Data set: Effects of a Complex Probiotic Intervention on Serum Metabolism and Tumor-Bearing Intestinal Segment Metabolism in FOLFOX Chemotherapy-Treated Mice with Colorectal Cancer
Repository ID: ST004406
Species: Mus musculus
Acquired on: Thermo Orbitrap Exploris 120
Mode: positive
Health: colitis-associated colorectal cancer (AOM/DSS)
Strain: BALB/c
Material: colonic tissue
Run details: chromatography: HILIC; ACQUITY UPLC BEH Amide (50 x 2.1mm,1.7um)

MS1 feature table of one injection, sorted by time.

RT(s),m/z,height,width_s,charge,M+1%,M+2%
207,120.003,1.1e6,3,-,-,-
207,265.960,9.9e5,3,-,-,-
207,371.924,9.8e5,3,-,-,-
207,307.970,8.9e5,3,-,-,-
207,133.074,8.8e5,7,-,-,-
207,347.963,8.3e5,4,-,-,-
207,437.896,8.0e5,3,-,-,-
207,132.083,7.3e5,5,-,-,-
207,246.156,7.1e5,10,-,-,-
207,227.139,6.7e5,4,-,-,-
207,413.935,5.3e5,3,-,-,-
207,202.006,4.7e5,3,-,-,-
207,210.133,4.6e5,7,-,-,-
207,453.927,4.0e5,3,-,-,-
207,389.974,3.4e5,3,-,-,-
207,241.999,3.3e5,3,-,-,-
207,134.081,3.1e5,7,-,-,-
207,539.914,2.8e5,3,-,-,-
207,267.107,2.6e5,8,-,-,-
207,519.898,2.6e5,3,-,-,-
207,186.149,2.5e5,3,-,-,-
208,129.066,1.2e6,8,-,-,-
208,288.203,8.9e5,4,-,-,-
208,227.114,8.1e5,14,1,13,-
208,243.109,6.5e5,14,-,-,-
208,182.092,6.0e5,5,-,-,-
208,76.039,5.2e5,5,-,-,-
208,132.082,4.3e5,5,-,-,-
208,244.094,3.6e5,3,-,-,-
208,415.914,3.3e5,3,-,-,-
208,477.889,3.2e5,3,-,-,-
208,180.102,3.2e5,4,-,-,-
208,274.140,3.1e5,5,-,-,-
208,261.144,3.1e5,5,-,-,-
208,159.996,2.6e5,3,-,-,-
208,225.967,2.4e5,2,-,-,-
208,276.166,2.3e5,13,-,-,-
208,477.913,2.3e5,3,-,-,-
209,130.097,8.2e5,12,-,-,-
209,160.097,5.8e5,11,-,-,-
209,132.070,5.5e5,5,-,-,-
209,176.103,3.6e5,6,-,-,-
209,332.193,3.6e5,3,-,-,-
209,102.091,2.7e6,11,-,-,-
209,190.144,1.8e6,3,1,9,-
209,99.055,1.5e6,4,-,-,-
209,131.081,9.4e5,5,-,-,-
209,246.119,6.4e5,3,-,-,-
209,85.132,6.2e5,13,-,-,-
209,281.149,5.3e5,3,-,-,-
209,119.118,4.5e5,11,-,-,-
209,102.066,4.3e5,6,-,-,-
209,239.139,3.9e5,3,-,-,-
209,104.066,3.4e5,5,-,-,-
209,125.082,3.3e5,7,-,-,-
209,70.065,3.1e5,11,-,-,-
209,132.066,2.7e5,7,-,-,-
209,253.923,2.6e5,10,-,-,-
209,464.262,2.6e5,3,-,-,-
210,188.176,2.3e6,17,1,11,-
210,166.053,1.1e6,4,-,-,-
210,230.084,5.4e5,3,-,-,-
210,212.974,4.8e5,3,-,-,-
210,190.992,4.5e5,3,-,-,-
210,194.117,4.3e5,4,-,-,-
210,127.123,2.7e5,10,-,-,-
210,216.159,2.6e5,3,-,-,-
211,146.165,2.7e6,11,-,-,-
211,246.108,1.1e6,5,-,-,-
211,206.048,6.8e5,3,-,-,-
211,220.092,6.0e5,3,-,-,-
211,231.145,5.9e5,3,-,-,-
211,168.065,4.8e5,3,-,-,-
211,242.075,4.5e5,5,-,-,-
211,264.056,3.7e5,3,-,-,-
211,218.139,2.9e5,4,-,-,-
211,84.081,2.8e5,12,-,-,-
211,384.150,2.6e5,9,-,-,-
211,75.055,2.3e5,11,-,-,-
211,120.065,2.3e6,10,1,5,-
211,72.081,2.1e6,11,1,5,-
211,89.107,1.4e6,11,-,-,-
211,288.166,1.0e6,3,-,-,-
211,275.135,9.6e5,3,-,-,-
211,142.134,7.3e5,7,-,-,-
211,124.087,5.3e5,5,-,-,-
211,270.156,5.2e5,8,-,-,-
211,284.160,5.2e5,4,-,-,-
211,156.149,4.8e5,14,-,-,-
211,273.181,3.5e5,4,-,-,-
211,74.060,3.5e5,10,-,-,-
211,199.119,2.7e5,5,-,-,-
212,255.145,3.3e6,3,1,12,-
212,178.107,3.1e6,8,1,7,-
212,230.113,2.8e6,3,-,-,-
212,160.108,2.8e6,3,-,-,-
212,174.087,1.7e6,9,1,8,-
212,332.095,1.6e6,3,-,-,-
212,215.139,1.3e6,5,-,-,-
212,354.077,1.1e6,3,-,-,-
212,310.113,1.0e6,3,-,-,-
212,289.187,8.6e5,4,-,-,-
212,274.092,7.7e5,3,-,-,-
212,234.133,6.4e5,3,-,-,-
212,292.102,4.9e5,3,-,-,-
212,257.124,4.6e5,7,-,-,-
212,400.989,3.6e5,4,-,-,-
212,260.124,3.5e5,11,-,-,-
212,198.112,2.9e5,2,-,-,-
212,248.149,2.5e5,10,-,-,-
213,278.076,2.0e6,4,1,9,-
213,406.132,2.0e6,9,1,20,-
213,253.015,2.0e6,3,-,-,-
213,101.071,1.9e6,4,-,-,-
213,527.142,1.7e6,3,-,-,-
213,213.022,1.7e6,3,-,-,-
213,431.128,1.4e6,2,-,-,-
213,273.043,1.4e6,3,-,-,-
213,381.073,1.2e6,2,-,-,-
213,204.003,1.2e6,3,-,-,-
213,295.025,1.0e6,3,-,-,-
213,318.986,9.3e5,3,-,-,-
213,284.135,9.0e5,9,-,-,-
213,231.109,8.8e5,4,-,-,-
213,210.112,7.8e5,9,-,-,-
213,379.007,7.7e5,3,-,-,-
213,375.235,7.0e5,4,-,-,-
213,244.100,6.4e5,3,-,-,-
213,709.345,6.1e5,3,1,33,-
213,385.256,6.0e5,5,-,-,-
213,306.159,5.8e5,5,-,-,-
213,275.171,5.3e5,3,-,-,-
213,494.210,5.0e5,4,-,-,-
213,294.050,4.7e5,5,-,-,-
213,184.073,4.5e5,5,-,-,-
213,102.055,4.4e5,8,-,-,-
213,175.108,4.3e5,5,-,-,-
213,226.079,4.2e5,3,-,-,-
213,276.018,4.2e5,5,-,-,-
213,521.283,3.9e5,3,-,-,-
213,358.197,3.8e5,4,-,-,-
213,465.055,3.6e5,2,-,-,-
213,120.011,3.5e5,5,-,-,-
213,203.150,3.1e5,13,-,-,-
213,271.176,3.0e5,6,-,-,-
213,204.098,3.0e5,3,-,-,-
213,173.103,2.5e5,13,-,-,-
213,185.032,8.8e5,3,-,-,-
213,207.014,7.0e5,5,-,-,-
213,444.068,4.6e5,3,-,-,-
213,337.109,3.6e5,3,-,-,-
213,315.166,3.5e5,3,-,-,-
213,151.048,3.3e5,3,-,-,-
213,85.048,3.2e5,3,-,-,-
213,80.049,3.1e5,4,-,-,-
213,152.031,3.0e5,3,-,-,-
213,375.065,2.4e5,3,-,-,-
214,318.065,1.4e6,4,-,-,-
214,359.203,9.1e5,3,-,-,-
214,340.046,5.4e5,4,-,-,-
214,109.102,4.6e5,3,-,-,-
214,172.097,3.9e5,3,-,-,-
214,486.116,3.7e5,4,-,-,-
214,513.127,3.6e5,3,-,-,-
214,105.068,2.6e5,3,-,-,-
214,176.091,2.5e5,5,-,-,-
214,171.995,2.4e5,5,-,-,-
215,177.024,3.2e6,6,1,5,-
215,150.014,1.3e6,5,-,-,-
215,276.155,1.2e6,3,-,-,-
215,345.076,1.1e6,5,-,-,-
215,202.144,9.9e5,3,-,-,-
215,212.092,6.0e5,3,-,-,-
215,304.049,5.4e5,4,-,-,-
215,277.038,4.8e5,3,-,-,-
215,147.112,4.3e5,3,-,-,-
215,287.146,4.1e5,3,-,-,-
215,232.017,3.8e5,4,-,-,-
215,331.060,3.1e5,5,-,-,-
215,156.065,2.8e5,3,-,-,-
215,88.039,2.7e5,3,-,-,-
215,299.020,2.6e5,3,-,-,-
215,170.128,2.5e5,5,-,-,-
215,255.978,2.5e5,4,-,-,-
215,253.129,2.4e5,5,-,-,-
215,445.089,2.4e5,3,-,-,-
215,209.128,2.3e5,3,-,-,-
215,83.060,2.4e6,15,-,-,-
215,283.083,2.1e6,3,1,9,-
215,304.198,2.1e6,4,1,12,-
215,244.075,2.0e6,3,-,-,-
215,258.110,1.8e6,3,-,-,-
215,288.228,1.8e6,3,1,12,-
215,745.420,1.7e6,3,1,33,-
215,261.101,1.5e6,3,-,-,-
215,255.097,1.5e6,7,-,-,-
215,247.129,1.4e6,3,-,-,-
215,218.150,1.4e6,7,1,12,-
215,262.128,1.2e6,3,-,-,-
215,261.119,8.2e5,3,-,-,-
215,145.097,7.8e5,3,-,-,-
215,299.057,7.1e5,3,-,-,-
215,203.114,6.9e5,7,-,-,-
215,422.106,6.1e5,8,-,-,-
215,97.076,6.1e5,15,-,-,-
215,128.070,5.8e5,9,-,-,-
215,220.105,5.0e5,3,-,-,-
215,87.055,4.7e5,4,-,-,-
215,146.980,3.7e5,14,-,-,-
215,283.100,3.7e5,3,-,-,-
215,319.197,3.6e5,7,-,-,-
215,123.055,3.6e5,7,-,-,-
215,217.154,3.4e5,3,-,-,-
215,216.134,3.3e5,3,-,-,-
215,152.070,2.9e5,15,-,-,-
215,206.152,2.9e5,13,-,-,-
215,347.204,2.9e5,13,-,-,-
215,90.091,2.8e5,13,-,-,-
215,337.981,2.5e5,5,-,-,-
215,269.085,2.5e5,3,-,-,-
215,140.118,2.3e5,12,-,-,-
215,192.998,2.3e5,5,-,-,-
215,331.209,2.3e5,3,-,-,-
216,170.092,1.9e6,6,1,7,-
216,213.098,1.5e6,13,1,8,-
216,95.060,1.5e6,6,-,-,-
216,231.170,1.5e6,3,-,-,-
216,238.107,6.4e5,3,-,-,-
216,243.011,6.3e5,3,-,-,-
216,174.112,5.8e5,3,-,-,-
216,131.081,5.1e5,3,-,-,-
216,297.144,5.0e5,3,-,-,-
216,238.999,2.8e5,5,-,-,-
216,166.086,2.5e5,13,-,-,-
217,234.046,6.6e5,3,-,-,-
217,212.064,5.6e5,3,-,-,-
217,260.197,4.6e5,7,-,-,-
217,257.161,4.5e5,5,-,-,-
217,147.115,1.9e6,3,-,-,-
217,168.077,8.6e5,5,-,-,-
217,226.107,7.1e5,3,-,-,-
217,210.076,5.5e5,3,-,-,-
217,202.071,4.4e5,3,-,-,-
217,171.113,3.2e5,3,-,-,-
217,168.100,3.0e5,3,-,-,-
217,232.118,2.3e5,5,-,-,-
218,277.150,2.0e6,4,1,11,-
218,301.151,1.5e6,3,-,-,-
218,196.097,1.4e6,3,1,17,-
218,270.120,6.6e5,5,-,-,-
218,389.215,5.2e5,3,-,-,-
218,259.140,4.7e5,4,-,-,-
218,345.224,4.6e5,3,-,-,-
218,330.188,3.8e5,3,-,-,-
218,238.045,3.7e5,3,-,-,-
218,260.027,3.5e5,3,-,-,-
218,317.193,3.4e5,13,-,-,-
218,388.230,2.9e5,5,-,-,-
218,218.113,2.8e5,3,-,-,-
219,385.129,2.1e6,3,-,-,-
219,171.088,1.7e6,3,-,-,-
219,365.105,1.1e6,3,-,-,-
219,246.181,1.1e6,5,-,-,-
219,174.149,1.0e6,3,-,-,-
219,224.092,7.5e5,3,-,-,-
219,329.218,6.1e5,5,-,-,-
219,228.001,5.3e5,3,-,-,-
219,188.128,5.2e5,3,-,-,-
219,172.133,4.4e5,4,-,-,-
219,373.219,4.0e5,3,-,-,-
219,181.028,3.9e5,15,-,-,-
219,202.166,3.7e5,5,-,-,-
219,122.081,3.3e5,6,-,-,-
219,338.182,2.6e5,5,-,-,-
219,434.189,3.3e6,3,1,20,-
219,146.165,2.3e6,3,-,-,-
219,213.123,1.6e6,9,1,13,-
219,442.277,1.1e6,3,1,23,-
219,156.076,8.6e5,3,-,-,-
219,184.037,7.4e5,5,-,-,-
219,144.982,7.3e5,13,-,-,-
219,107.967,6.7e5,14,-,-,-
219,206.102,5.3e5,2,-,-,-
219,91.050,5.0e5,3,-,-,-
219,166.026,4.8e5,2,-,-,-
219,173.092,4.8e5,3,-,-,-
219,290.135,3.7e5,2,-,-,-
219,250.128,2.9e5,5,-,-,-
219,206.019,2.7e5,3,-,-,-
219,409.245,2.6e5,3,-,-,-
219,314.171,2.5e5,3,-,-,-
219,310.176,2.4e5,10,-,-,-
219,333.188,2.3e5,3,-,-,-
220,204.123,1.2e6,5,-,-,-
221,161.130,2.3e6,4,-,-,-
221,408.642,1.8e6,3,-,-,-
221,446.159,1.4e6,3,-,-,-
221,88.256,3.2e6,3,-,-,-
221,655.750,1.5e6,3,-,-,-
221,340.101,7.1e5,3,-,-,-
222,674.234,2.2e6,3,-,-,-
222,787.290,2.2e6,3,-,-,-
222,124.998,1.6e6,5,-,-,-
222,541.208,1.5e6,3,-,-,-
222,240.100,1.4e6,4,-,-,-
222,86.096,1.3e6,5,-,-,-
222,397.647,1.1e6,3,-,-,-
222,86.098,1.0e6,5,-,-,-
222,166.064,6.8e5,5,-,-,-
222,71.074,5.7e5,6,-,-,-
223,658.737,3.3e6,2,2,48,-
223,545.181,2.8e6,3,-,-,-
223,280.071,1.6e6,6,-,-,-
223,71.073,1.5e6,5,-,-,-
223,98.983,1.2e6,4,-,-,-
223,619.192,1.0e6,3,-,-,-
223,470.227,7.2e5,4,-,-,-
223,386.120,2.0e6,3,-,-,-
223,384.065,1.6e6,5,-,-,-
223,266.076,1.4e6,3,-,-,-
223,521.143,1.2e6,3,-,-,-
223,98.986,1.2e6,5,-,-,-
223,627.172,1.1e6,3,-,-,-
223,261.604,9.8e5,6,-,-,-
224,517.129,3.2e6,2,-,-,-
224,274.188,3.1e6,7,-,-,-
224,473.166,3.0e6,3,-,-,-
224,264.040,2.5e6,5,-,-,-
224,710.203,2.2e6,2,-,-,-
224,244.094,1.8e6,3,-,-,-
224,189.123,1.2e6,5,-,-,-
224,434.188,1.1e6,3,-,-,-
224,227.081,1.0e6,3,-,-,-
224,463.122,9.2e5,2,-,-,-
224,167.010,6.7e5,4,-,-,-
225,480.155,1.4e6,3,-,-,-
225,320.036,1.3e6,3,-,-,-
225,976.997,8.7e5,3,-,-,-
225,223.107,5.3e5,3,-,-,-
225,229.058,4.3e5,3,-,-,-
225,176.992,3.5e5,3,-,-,-
225,254.019,3.1e6,3,-,-,-
225,195.003,3.0e6,3,-,-,-
225,102.055,2.6e6,3,-,-,-
225,89.055,2.3e6,3,-,-,-
225,318.166,2.2e6,3,-,-,-
225,153.071,2.1e6,3,-,-,-
225,159.076,1.9e6,7,-,-,-
225,635.325,1.7e6,3,1,22,-
225,712.120,1.6e6,3,-,-,-
225,497.064,1.5e6,3,-,-,-
225,107.065,1.2e6,3,-,-,-
225,264.143,9.7e5,4,-,-,-
225,549.281,9.6e5,3,1,36,-
225,668.318,9.0e5,3,-,-,-
225,190.107,9.0e5,3,-,-,-
225,417.245,6.6e5,2,-,-,-
225,432.257,4.6e5,3,-,-,-
225,149.057,4.1e5,3,-,-,-
225,160.097,2.6e5,22,-,-,-
226,578.305,2.7e6,3,1,41,-
226,365.105,2.4e6,3,1,15,-
226,375.198,1.5e6,3,-,-,-
226,297.181,1.2e6,3,-,-,-
226,215.139,1.1e6,3,-,-,-
226,429.062,1.0e6,4,-,-,-
226,385.128,9.6e5,6,-,-,-
226,381.079,9.2e5,3,-,-,-
226,219.134,8.4e5,3,-,-,-
226,336.705,7.4e5,4,-,-,-
226,317.218,7.1e5,3,-,-,-
226,375.260,6.8e5,3,-,-,-
226,163.116,6.1e5,13,-,-,-
226,437.126,6.0e5,3,-,-,-
226,265.111,5.8e5,12,-,-,-
226,289.187,5.4e5,3,-,-,-
226,435.076,5.3e5,3,-,-,-
226,198.112,5.2e5,3,-,-,-
226,329.218,4.4e5,5,-,-,-
226,460.233,4.2e5,3,-,-,-
226,153.077,4.0e5,3,-,-,-
226,318.177,3.6e5,3,-,-,-
226,274.150,3.1e5,3,-,-,-
226,70.065,2.9e5,33,-,-,-
226,197.032,2.5e5,3,-,-,-
226,369.213,2.4e5,5,-,-,-
227,192.024,2.3e6,4,-,-,-
227,198.085,1.9e6,5,-,-,-
227,198.038,1.3e6,4,-,-,-
227,225.207,1.3e6,55,1,14,-
227,213.098,1.0e6,15,-,-,-
227,372.142,1.0e6,3,-,-,-
227,286.990,7.7e5,3,-,-,-
227,367.073,7.2e5,3,-,-,-
227,214.058,7.2e5,5,-,-,-
227,242.115,6.8e5,3,-,-,-
227,270.119,6.6e5,15,-,-,-
227,361.059,5.8e5,3,-,-,-
227,402.246,4.8e5,3,-,-,-
227,373.219,4.4e5,5,-,-,-
